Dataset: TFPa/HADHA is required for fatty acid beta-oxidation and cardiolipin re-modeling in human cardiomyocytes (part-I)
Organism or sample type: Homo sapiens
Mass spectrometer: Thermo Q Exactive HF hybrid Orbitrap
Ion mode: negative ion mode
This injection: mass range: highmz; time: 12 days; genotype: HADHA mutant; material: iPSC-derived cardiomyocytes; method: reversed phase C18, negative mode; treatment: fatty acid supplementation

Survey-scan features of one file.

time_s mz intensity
302 1258.0298 5.4e4
302 1565.0975 1.3e5
302 1607.1043 6.9e4
302 1439.0224 6.8e4
302 1253.8121 6.6e4
302 1467.0490 3.5e4
302 1441.0275 3.2e4
302 1633.1111 2.5e4
302 1273.0211 2.3e4
302 1412.9929 2.0e4
302 1284.0455 2.0e4
302 1483.0475 6.3e4
303 1283.8300 5.3e4
303 1602.0698 4.9e4
303 1627.0731 3.0e4
303 1535.0287 3.2e4
303 1255.8171 2.2e4
303 1502.0151 3.6e4
303 1457.0734 2.0e4
303 1593.1158 1.9e4
303 1494.0268 5.8e4
303 1511.0937 5.3e4
303 1655.1237 4.7e4
303 1527.0507 2.2e4
304 1474.0753 4.9e4
304 1503.0204 3.4e4
304 1614.0814 2.0e4
304 1462.0258 1.1e5
304 1430.0233 3.9e4
305 1632.1514 1.2e5
305 1952.4159 2.8e4
305 1432.0367 2.1e4
305 1955.9164 1.9e4
305 1484.0960 1.8e4
305 1588.1587 9.0e4
305 1676.1845 5.5e4
305 1619.1394 5.3e4
305 1691.1686 3.5e4
305 1460.0721 3.0e4
305 1964.4163 2.2e4
306 1977.9245 2.4e4
306 1955.4151 2.4e4
306 1952.9187 2.4e4
306 1964.9184 2.0e4
306 1585.1439 7.2e4
306 1677.1859 5.5e4
306 1562.0824 4.6e4
306 1658.1697 4.4e4
306 1694.1584 3.3e4
306 1708.1788 2.4e4
306 1683.1718 2.2e4
306 1668.1323 1.9e4
306 1521.0590 1.9e4
306 1543.1318 1.7e4
306 1538.0789 1.3e5
306 1602.1336 9.2e4
306 1488.0472 7.4e4
306 1456.0529 5.9e4
306 1616.1755 5.4e4
306 1644.1215 5.2e4
306 1690.1675 3.3e4
306 1528.1232 2.1e4
306 1664.1641 1.7e4
306 1977.4239 1.7e4
307 1553.0663 1.9e4
307 1588.1421 6.1e4
307 1617.1750 4.8e4
307 1519.0931 2.6e4
307 1442.1099 2.5e4
307 1552.0489 2.4e4
307 1486.0875 4.9e4
308 1589.0982 3.7e4
308 1592.0925 2.4e4
308 1483.0589 1.4e5
308 1553.0515 3.6e4
308 1681.1459 2.4e4
308 1459.0946 2.2e4
308 1618.0842 2.1e4
308 1620.1365 1.1e5
308 1652.1898 9.5e4
308 1628.1186 8.3e4
308 1251.7948 6.8e4
308 1656.1361 6.0e4
308 1684.1951 3.7e4
308 1537.1063 2.6e4
308 1545.1153 2.5e4
308 1520.0965 1.9e4
309 1614.1118 4.8e4
309 1702.1852 3.4e4
309 1638.1812 8.4e4
309 1642.1892 5.8e4
309 1654.1758 3.7e4
309 1685.2020 3.7e4
309 1720.1771 1.8e4
309 1653.1823 5.4e4
309 1646.1681 1.1e5
309 1603.1175 6.6e4
309 1627.1600 5.1e4
309 1688.1964 3.3e4
309 1294.0301 3.0e4
309 1696.1585 2.0e4
310 1678.2108 8.4e4
310 1629.1221 8.2e4
310 1670.1428 5.0e4
310 1654.1323 4.4e4
310 1702.2072 3.8e4
310 1728.1971 2.8e4
310 1618.1906 5.3e4
311 1636.1797 1.2e5
311 1619.1917 5.6e4
311 1676.1875 2.9e4
311 1705.1819 2.8e4
311 1568.1545 2.2e4
311 1644.1014 2.1e4
311 1700.1927 2.0e4
311 1318.0314 3.3e4
311 1592.1570 2.1e4
311 1554.0751 9.9e4
311 1482.0881 6.6e4
311 1594.1884 6.1e4
311 1686.2038 2.6e4
311 1726.1996 2.0e4
311 1577.0612 2.5e4
311 1297.8358 3.0e4
312 1683.1639 2.5e4
312 1699.1819 1.8e4
312 1510.0200 1.2e5
312 1530.0552 1.2e5
312 1464.8945 6.0e4
312 1614.1067 5.1e4
312 1536.0369 5.0e4
312 1319.0332 2.9e4
312 1681.1245 2.1e4
312 1661.0867 2.0e4
312 1725.1953 2.0e4
312 1560.0574 1.8e4
312 1438.0233 1.1e5
312 1496.0447 7.4e4
312 1486.0262 3.5e4
312 1551.0203 1.8e4
313 1480.0741 6.8e4
313 1543.9968 2.8e4
313 1436.0963 7.5e4
313 1221.8272 5.1e4
313 1345.8221 2.7e4
313 1727.1812 2.5e4
313 1737.6967 2.0e4
313 1639.1100 1.2e5
313 1370.0532 1.0e5
313 1396.0131 9.5e4
313 1468.1116 9.4e4
313 1246.8558 3.0e4
313 1293.8670 2.2e4
313 1646.2003 1.9e4
313 1223.8313 1.9e4
313 1361.9395 1.9e4
313 1394.9904 1.8e4
314 1427.0332 2.2e4
314 1445.8193 1.0e5
314 1440.0876 9.8e4
314 1335.9125 4.6e4
314 1731.2081 3.8e4
314 1445.7589 3.4e4
314 1750.7245 3.1e4
314 1369.0526 1.3e5
314 1446.2462 1.1e5
314 1343.8156 9.0e4
314 1495.1211 8.9e4
314 1985.8364 8.7e4
314 1760.2246 7.6e4
314 1260.0238 7.6e4
314 1623.5722 6.9e4
314 1719.2241 6.4e4
314 1715.6809 5.8e4
314 1471.1222 5.3e4
314 1484.1367 4.8e4
314 1627.6153 4.6e4
314 1760.7251 4.0e4
314 1729.1998 4.0e4
314 1251.7941 3.8e4
314 1611.0655 3.6e4
314 1755.2552 3.3e4
314 1718.1934 3.2e4
314 1635.5676 2.9e4
315 1959.3194 7.8e4
315 1262.3174 7.8e4
315 1626.9441 7.5e4
315 1431.0135 6.0e4
315 1745.7227 3.1e4
315 1574.2003 7.7e4
315 1370.9770 6.8e4
315 1723.2605 5.3e4
315 1520.1229 5.1e4
315 1263.3216 4.6e4
315 1222.8295 3.7e4
315 1249.3067 2.9e4
315 1988.8598 2.7e4
315 1992.4126 1.1e5
315 1583.2164 5.7e4
315 1723.7659 4.4e4
